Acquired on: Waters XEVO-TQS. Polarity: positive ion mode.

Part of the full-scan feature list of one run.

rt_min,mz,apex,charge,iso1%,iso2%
0.17,832.626,3.3e7,-,-,-
0.34,695.396,3.2e7,-,-,-
0.53,781.485,4.0e7,-,-,-
0.61,781.421,3.9e7,-,-,-
0.63,782.317,4.0e7,-,-,-
0.63,782.445,3.9e7,-,-,-
0.63,782.381,3.8e7,-,-,-
0.70,833.138,3.4e7,-,-,-
0.74,833.522,3.6e7,-,-,-
0.80,833.650,3.4e7,-,-,-
0.80,834.098,3.3e7,-,-,-
0.80,833.714,3.2e7,-,-,-
0.82,686.563,3.9e7,-,-,-
0.82,833.778,3.2e7,-,-,-
0.84,686.627,3.8e7,-,-,-
0.84,613.337,3.4e7,-,-,-
0.86,760.235,4.0e7,-,-,-
0.86,832.946,3.8e7,-,-,-
0.86,831.538,3.7e7,-,-,-
0.86,833.842,3.6e7,-,-,-
0.86,833.458,3.4e7,-,-,-
0.88,613.209,4.1e7,-,-,-
0.88,327.522,4.0e7,-,-,-
0.88,832.498,3.8e7,-,-,-
0.90,687.075,3.6e7,-,-,-
0.90,833.906,3.5e7,-,-,-
0.91,760.107,4.0e7,-,-,-
0.91,686.755,3.7e7,-,-,-
0.91,833.202,3.5e7,-,-,-
0.93,832.242,3.9e7,-,-,-
0.93,762.283,3.8e7,-,-,-
0.93,538.510,3.5e7,-,-,-
0.93,834.034,3.4e7,-,-,-
0.95,538.446,4.0e7,-,-,-
0.95,535.373,3.7e7,-,-,-
0.95,833.970,3.6e7,-,-,-
0.97,613.273,4.0e7,-,-,-
0.97,686.691,3.8e7,-,-,-
0.97,760.171,3.8e7,-,-,-
0.97,686.883,3.6e7,-,-,-
0.97,686.947,3.5e7,-,-,-
0.97,686.819,3.5e7,-,-,-
0.97,695.460,3.5e7,-,-,-
0.99,546.831,4.1e7,-,-,-
0.99,833.010,3.8e7,-,-,-
0.99,546.767,3.4e7,-,-,-
1.01,149.036,4.0e7,-,-,-
1.01,148.908,4.0e7,-,-,-
1.01,148.780,3.6e7,-,-,-
1.01,547.535,3.5e7,-,-,-
1.03,832.562,3.9e7,-,-,-
1.03,460.992,3.4e7,-,-,-
1.05,547.471,3.9e7,-,-,-
1.07,833.074,3.7e7,-,-,-
1.07,762.347,3.5e7,-,-,-
1.09,461.056,3.4e7,-,-,-
1.10,781.933,3.7e7,-,-,-
1.10,781.613,3.7e7,-,-,-
1.12,781.869,3.8e7,-,-,-
1.12,781.805,3.6e7,-,-,-
1.20,716.582,3.9e7,-,-,-
1.24,716.710,4.0e7,-,-,-
1.28,753.962,4.1e7,-,-,-
1.28,754.090,3.8e7,-,-,-
1.31,754.154,3.9e7,-,-,-
1.35,686.307,3.8e7,-,-,-
1.35,759.915,3.6e7,-,-,-
1.37,758.955,4.0e7,-,-,-
1.39,754.218,3.9e7,-,-,-
1.39,822.065,3.8e7,-,-,-
1.41,755.114,3.8e7,-,-,-
1.43,821.937,4.1e7,-,-,-
1.45,822.001,4.1e7,-,-,-
1.47,759.019,4.0e7,-,-,-
1.65,327.330,4.1e7,-,-,-
1.67,303.579,3.3e7,-,-,-
1.69,374.253,3.9e7,-,-,-
1.71,345.766,3.8e7,-,-,-
1.71,348.135,3.7e7,-,-,-
1.73,348.263,3.6e7,-,-,-
1.73,348.391,3.5e7,-,-,-
1.73,348.327,3.4e7,-,-,-
1.73,348.071,3.3e7,-,-,-
1.73,348.455,3.3e7,-,-,-
1.73,347.879,2.9e7,-,-,-
1.73,140.073,2.6e7,-,-,-
1.75,96.921,4.1e7,-,-,-
1.75,96.985,4.1e7,-,-,-
1.75,97.049,4.0e7,-,-,-
1.75,96.857,3.7e7,-,-,-
1.75,96.729,3.7e7,-,-,-
1.75,97.241,3.6e7,-,-,-
1.75,97.177,3.6e7,-,-,-
1.75,96.793,3.3e7,-,-,-
1.75,97.305,3.1e7,-,-,-
1.75,82.900,2.8e7,-,-,-
1.75,140.009,2.7e7,-,-,-
1.75,111.070,2.6e7,-,-,-
1.77,788.974,3.7e7,-,-,-
1.77,788.782,3.6e7,-,-,-
1.77,788.910,3.6e7,-,-,-
1.77,789.166,3.3e7,-,-,-
1.77,83.028,3.2e7,-,-,-
1.77,788.718,3.1e7,-,-,-
1.77,775.021,3.0e7,-,-,-
1.77,789.230,2.9e7,-,-,-
1.77,789.294,2.9e7,-,-,-
1.77,774.700,2.8e7,-,-,-
1.77,82.772,2.6e7,-,-,-
1.79,775.085,3.3e7,-,-,-
1.79,788.654,3.2e7,-,-,-
1.79,788.526,3.1e7,-,-,-
1.79,774.893,3.0e7,-,-,-
1.79,774.957,3.0e7,-,-,-
1.79,774.637,2.9e7,-,-,-
1.85,760.299,3.7e7,-,-,-
1.85,762.411,3.5e7,-,-,-
1.85,789.038,3.4e7,-,-,-
1.85,788.590,2.9e7,-,-,-
1.85,775.149,2.7e7,-,-,-
1.86,764.331,4.1e7,-,-,-
1.86,753.578,3.9e7,-,-,-
1.86,766.636,3.6e7,-,-,-
1.86,766.892,3.5e7,-,-,-
1.86,788.846,3.4e7,-,-,-
1.86,766.764,3.3e7,-,-,-
1.86,762.475,3.3e7,-,-,-
1.86,767.020,3.2e7,-,-,-
1.86,767.084,3.1e7,-,-,-
1.86,753.962,3.1e7,-,-,-
1.86,789.102,3.1e7,-,-,-
1.86,774.765,2.9e7,-,-,-
1.86,774.573,2.8e7,-,-,-
1.86,757.547,2.8e7,-,-,-
1.86,754.090,2.7e7,-,-,-
1.86,754.026,2.7e7,-,-,-
1.88,766.700,3.4e7,-,-,-
1.88,753.642,3.4e7,-,-,-
1.88,753.706,3.4e7,-,-,-
1.88,753.834,3.3e7,-,-,-
1.88,766.956,3.2e7,-,-,-
1.88,766.828,3.2e7,-,-,-
1.88,96.665,2.6e7,-,-,-
1.92,753.770,3.4e7,-,-,-
1.92,83.156,3.0e7,-,-,-
1.96,757.995,3.6e7,-,-,-
1.98,714.662,3.8e7,-,-,-
1.98,715.046,3.7e7,-,-,-
1.98,714.726,3.5e7,-,-,-
2.00,609.689,4.1e7,-,-,-
2.00,610.137,4.1e7,-,-,-
2.00,609.625,3.8e7,-,-,-
2.00,610.201,3.8e7,-,-,-
2.00,714.790,3.7e7,-,-,-
2.00,714.854,3.6e7,-,-,-
2.00,609.561,3.5e7,-,-,-
2.00,732.200,3.3e7,-,-,-
2.02,712.486,3.9e7,-,-,-
2.05,268.242,3.6e7,-,-,-
2.05,267.986,3.1e7,-,-,-
2.07,334.756,3.7e7,-,-,-
2.07,240.586,2.9e7,-,-,-
2.09,239.689,3.4e7,-,-,-
2.09,145.003,2.2e7,-,-,-
2.11,305.692,4.0e7,-,-,-
2.11,182.584,3.7e7,-,-,-
2.11,182.968,2.5e7,-,-,-
2.13,182.648,2.6e7,-,-,-
2.13,183.032,2.4e7,-,-,-
2.15,305.820,2.3e7,-,-,-
2.17,346.278,2.5e7,-,-,-
2.19,346.214,2.4e7,-,-,-
2.19,685.411,2.1e7,-,-,-
2.21,331.555,3.5e7,-,-,-
2.21,111.070,2.3e7,-,-,-
2.23,732.264,2.8e7,-,-,-
2.25,111.006,2.4e7,-,-,-
2.25,111.198,2.4e7,-,-,-
2.28,83.284,3.8e7,-,-,-
2.28,82.644,3.8e7,-,-,-
2.28,268.178,2.8e7,-,-,-
2.28,140.073,2.3e7,-,-,-
2.28,110.942,2.2e7,-,-,-
2.30,110.878,2.3e7,-,-,-
2.30,111.134,2.2e7,-,-,-
2.32,82.708,3.9e7,-,-,-
2.34,82.580,2.9e7,-,-,-
2.34,685.731,2.1e7,-,-,-
2.36,83.348,2.7e7,-,-,-
2.36,609.881,2.2e7,-,-,-
2.38,774.893,2.2e7,-,-,-
2.38,610.073,2.2e7,-,-,-
2.38,685.987,2.1e7,-,-,-
2.40,97.369,2.7e7,-,-,-
2.40,774.957,2.1e7,-,-,-
2.40,758.763,2.0e7,-,-,-
2.42,685.859,2.1e7,-,-,-
2.45,96.665,4.0e7,-,-,-
2.45,97.305,3.9e7,-,-,-
2.45,96.601,2.9e7,-,-,-
2.45,685.923,1.9e7,-,-,-
2.49,685.667,2.0e7,-,-,-
2.49,685.795,2.0e7,-,-,-
2.51,758.635,2.0e7,-,-,-
2.51,610.137,2.0e7,-,-,-
2.53,714.790,2.1e7,-,-,-
2.59,714.918,2.0e7,-,-,-
2.61,685.987,2.1e7,-,-,-
2.61,609.817,2.0e7,-,-,-
2.64,714.854,2.0e7,-,-,-
2.64,609.625,1.8e7,-,-,-
2.66,694.436,1.9e7,-,-,-
2.66,683.426,1.9e7,-,-,-
2.66,686.115,1.9e7,-,-,-
2.72,610.073,2.0e7,-,-,-
2.72,83.156,1.9e7,-,-,-
2.74,685.539,1.9e7,-,-,-
2.78,753.834,2.9e7,-,-,-
2.82,758.507,1.7e7,-,-,-
2.84,715.046,1.7e7,-,-,-
2.84,714.918,1.7e7,-,-,-
2.85,140.009,2.7e7,-,-,-
2.85,754.282,2.1e7,-,-,-
2.85,388.144,1.8e7,-,-,-
2.85,715.110,1.7e7,-,-,-
2.85,732.328,1.6e7,-,-,-
2.89,388.272,1.7e7,-,-,-
2.91,714.662,1.7e7,-,-,-
2.93,753.706,3.4e7,-,-,-
2.93,753.898,3.2e7,-,-,-
2.93,753.962,2.8e7,-,-,-
2.93,754.218,2.4e7,-,-,-
2.95,714.726,1.7e7,-,-,-
2.99,683.426,1.8e7,-,-,-
3.03,388.336,1.6e7,-,-,-
3.06,685.539,1.9e7,-,-,-
3.06,83.028,1.7e7,-,-,-
3.10,754.090,2.6e7,-,-,-
3.10,388.080,1.6e7,-,-,-
3.16,686.051,1.9e7,-,-,-
3.16,759.851,1.4e7,-,-,-
3.18,685.347,1.7e7,-,-,-
3.18,139.497,1.7e7,-,-,-
3.24,685.603,1.8e7,-,-,-
3.25,753.770,3.1e7,-,-,-
3.25,685.475,1.9e7,-,-,-
3.29,140.201,2.6e7,-,-,-
3.29,140.265,2.0e7,-,-,-
3.29,758.315,1.8e7,-,-,-
3.29,767.468,1.8e7,-,-,-
3.31,139.689,2.4e7,-,-,-
3.31,686.179,1.8e7,-,-,-
3.31,758.635,1.7e7,-,-,-
3.31,712.422,1.7e7,-,-,-
3.37,694.436,1.9e7,-,-,-
3.37,714.982,1.7e7,-,-,-
3.39,714.854,1.9e7,-,-,-
3.39,714.918,1.8e7,-,-,-
3.39,714.726,1.7e7,-,-,-
3.39,715.046,1.6e7,-,-,-
3.39,759.083,1.6e7,-,-,-
3.39,714.662,1.5e7,-,-,-
3.41,140.073,2.8e7,-,-,-
3.41,139.881,2.7e7,-,-,-
3.41,714.598,1.8e7,-,-,-
3.41,732.328,1.7e7,-,-,-
3.43,139.561,2.0e7,-,-,-
3.44,754.026,2.9e7,-,-,-
3.44,754.154,2.6e7,-,-,-
3.44,139.625,2.4e7,-,-,-
3.48,459.775,1.7e7,-,-,-
3.48,712.422,1.6e7,-,-,-
3.52,326.433,1.8e7,-,-,-
3.56,732.264,1.7e7,-,-,-
3.56,714.918,1.5e7,-,-,-
3.56,610.265,1.5e7,-,-,-
3.58,73.104,3.3e7,-,-,-
3.60,73.168,3.4e7,-,-,-
3.60,72.976,3.2e7,-,-,-
3.60,73.232,3.2e7,-,-,-
3.60,72.848,3.2e7,-,-,-
3.62,767.212,3.8e7,-,-,-
3.62,767.532,1.4e7,-,-,-
3.64,767.084,4.1e7,-,-,-
3.64,766.956,3.9e7,-,-,-
3.64,767.148,3.8e7,-,-,-
3.64,72.912,3.2e7,-,-,-
3.64,73.040,3.1e7,-,-,-
3.64,73.296,2.6e7,-,-,-
3.64,72.592,2.1e7,-,-,-
3.65,766.828,4.1e7,-,-,-
3.65,72.784,2.8e7,-,-,-
3.65,72.720,2.8e7,-,-,-
3.65,767.340,2.6e7,-,-,-
3.65,767.404,2.4e7,-,-,-
3.67,767.468,1.8e7,-,-,-
3.69,139.753,2.6e7,-,-,-
3.71,767.276,2.7e7,-,-,-
3.71,72.656,2.5e7,-,-,-
3.71,73.360,2.0e7,-,-,-
3.71,610.137,1.7e7,-,-,-
3.79,139.945,2.6e7,-,-,-
3.81,139.817,2.6e7,-,-,-
3.81,140.137,2.5e7,-,-,-
3.85,779.821,2.6e7,-,-,-
3.85,780.013,2.6e7,-,-,-
3.85,780.077,2.5e7,-,-,-
3.86,779.885,2.4e7,-,-,-
3.86,779.757,2.3e7,-,-,-
3.88,685.731,2.1e7,-,-,-
3.92,334.692,2.2e7,-,-,-
3.94,736.361,3.1e7,-,-,-
3.96,738.345,3.4e7,-,-,-
3.96,738.537,2.6e7,-,-,-
3.96,738.665,2.4e7,-,-,-
3.98,738.409,3.3e7,-,-,-
3.98,738.473,3.0e7,-,-,-
3.98,738.601,2.5e7,-,-,-
4.04,723.879,2.1e7,-,-,-
4.04,686.051,1.8e7,-,-,-
4.05,723.943,2.2e7,-,-,-
4.05,724.135,2.2e7,-,-,-
4.05,723.815,2.2e7,-,-,-
4.05,724.007,2.2e7,-,-,-
4.05,723.751,1.9e7,-,-,-
4.07,240.010,1.9e7,-,-,-
4.11,832.114,2.1e7,-,-,-
4.13,733.608,1.9e7,-,-,-
4.15,760.043,2.1e7,-,-,-
4.17,759.211,2.1e7,-,-,-
4.17,240.330,1.8e7,-,-,-
4.19,139.689,2.0e7,-,-,-
4.21,240.138,2.0e7,-,-,-
4.24,240.202,2.0e7,-,-,-
4.26,759.659,2.2e7,-,-,-
4.26,832.242,1.9e7,-,-,-
4.32,487.685,1.9e7,-,-,-
4.32,712.486,1.7e7,-,-,-
4.34,759.851,2.2e7,-,-,-
4.34,753.514,1.8e7,-,-,-
4.36,753.450,2.4e7,-,-,-
4.36,832.050,2.1e7,-,-,-
4.36,831.666,2.0e7,-,-,-
4.38,831.538,1.9e7,-,-,-
4.38,832.626,1.8e7,-,-,-
4.40,736.937,2.4e7,-,-,-
4.40,736.873,2.4e7,-,-,-
4.40,759.339,2.1e7,-,-,-
4.40,737.065,2.1e7,-,-,-
4.40,736.745,2.0e7,-,-,-
4.42,737.001,2.2e7,-,-,-
4.42,760.107,2.1e7,-,-,-
4.42,831.794,2.1e7,-,-,-
4.42,831.858,2.1e7,-,-,-
4.44,759.467,2.1e7,-,-,-
4.44,759.403,2.0e7,-,-,-
4.44,757.419,1.9e7,-,-,-
4.45,716.454,2.4e7,-,-,-
4.45,759.531,2.2e7,-,-,-
4.45,240.074,2.1e7,-,-,-
4.47,714.278,3.5e7,-,-,-
4.47,759.275,2.4e7,-,-,-
4.47,760.171,1.9e7,-,-,-
4.49,716.390,3.0e7,-,-,-
4.49,331.555,2.2e7,-,-,-
4.51,326.433,2.3e7,-,-,-
4.53,235.976,2.5e7,-,-,-
4.53,234.120,2.3e7,-,-,-
4.55,233.864,3.1e7,-,-,-
4.55,233.800,2.9e7,-,-,-
4.55,235.912,2.9e7,-,-,-
4.55,235.784,2.8e7,-,-,-
4.55,233.544,2.7e7,-,-,-
4.55,235.720,2.7e7,-,-,-
4.55,235.656,2.6e7,-,-,-
4.55,233.672,2.5e7,-,-,-
4.55,236.040,2.5e7,-,-,-
4.55,233.480,2.4e7,-,-,-
4.55,240.266,2.1e7,-,-,-
4.57,233.928,2.9e7,-,-,-
4.57,233.736,2.8e7,-,-,-
4.57,233.992,2.8e7,-,-,-
4.57,236.104,2.7e7,-,-,-
4.59,146.923,3.0e7,-,-,-
4.59,146.731,2.9e7,-,-,-
4.59,146.795,2.7e7,-,-,-
4.61,146.987,3.2e7,-,-,-
4.61,147.051,3.0e7,-,-,-
4.61,146.603,2.7e7,-,-,-
4.63,733.352,3.3e7,-,-,-
4.63,737.513,2.4e7,-,-,-
4.63,831.986,2.1e7,-,-,-
4.64,334.692,2.4e7,-,-,-
4.66,694.436,2.5e7,-,-,-
4.68,459.711,2.5e7,-,-,-
4.78,759.403,2.5e7,-,-,-
4.80,716.326,3.9e7,-,-,-
4.80,139.945,2.7e7,-,-,-
4.84,714.278,3.5e7,-,-,-
4.84,759.851,2.9e7,-,-,-
